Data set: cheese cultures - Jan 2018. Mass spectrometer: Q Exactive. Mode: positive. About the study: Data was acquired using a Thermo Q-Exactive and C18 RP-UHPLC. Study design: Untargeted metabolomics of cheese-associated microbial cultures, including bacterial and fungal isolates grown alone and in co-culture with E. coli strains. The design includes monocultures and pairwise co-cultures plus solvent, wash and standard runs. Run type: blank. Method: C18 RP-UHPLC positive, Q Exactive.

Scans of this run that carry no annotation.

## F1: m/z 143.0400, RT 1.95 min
120.0236 999
84.9598 641
97.0077 192
102.9703 112
79.0180 84
102.0131 84
88.0233 54
60.9581 52
120.9809 51
78.9973 41
143.0407 35

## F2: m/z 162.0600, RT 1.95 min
84.9598 999
139.9821 606
116.9660 279
102.9702 247
140.0296 216
138.0338 196
80.9453 72
125.9863 69
91.0541 57
132.9670 53
120.9804 48
70.9217 37

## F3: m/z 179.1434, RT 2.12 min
56.9653 999
97.9914 599
179.1430 448
116.0020 392
134.0125 43
113.9639 33
139.0181 33
155.9748 23

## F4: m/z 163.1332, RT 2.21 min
100.0244 999
118.0350 272
82.0139 173
113.9638 81
123.0407 76
140.0300 71
140.9728 59
122.0711 54
139.9822 47
121.0647 44
121.9568 26
141.0510 26
136.0871 25
123.0796 23

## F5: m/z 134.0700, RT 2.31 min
90.0008 999
134.0711 720
99.0060 668
119.9571 308
91.0007 296
89.0021 216
71.0294 196
100.0060 131
98.0074 127
102.0107 102
121.9567 87
101.0106 86
113.0168 77
117.9596 46

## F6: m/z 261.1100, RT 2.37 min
261.1082 999
70.0652 127
136.0750 106
136.0851 27
107.0488 22

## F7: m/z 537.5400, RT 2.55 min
282.2784 999
281.2949 392
299.3069 221
283.2835 46
240.7813 37
194.0268 34
349.6781 33
249.8932 33
84.8808 32

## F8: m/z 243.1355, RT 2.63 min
243.1379 999
178.9596 128
178.9746 116
57.0704 100
161.0816 90
127.0652 81
114.9568 65
60.9132 60
54.9034 49

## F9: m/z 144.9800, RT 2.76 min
121.9661 999
62.9294 172
144.9821 122
103.9555 119

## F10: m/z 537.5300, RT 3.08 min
282.2786 999
281.2936 324
299.3065 273
283.2824 72
497.2819 65
412.1853 45
244.7930 44
161.0296 44
256.8602 42
72.9708 37
94.8782 37
74.0204 37
64.0773 31

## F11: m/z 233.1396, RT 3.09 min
233.1418 999
174.1026 330
191.0925 300
174.1280 234
73.0288 232
191.1294 222
148.0867 116
150.1025 101
133.0765 95
150.0665 95
173.1077 84
216.1123 83
150.0779 81

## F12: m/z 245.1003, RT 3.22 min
245.0996 999
162.1026 84
186.1024 80
204.1123 77
203.1290 76
204.0754 66
64.0005 44
